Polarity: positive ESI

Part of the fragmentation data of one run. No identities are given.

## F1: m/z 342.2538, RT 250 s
297.234=4.3 325.229=78.9 326.231=14.5 342.254=100.0

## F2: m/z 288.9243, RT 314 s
88.073=38.0 106.085=100.0 220.938=24.0
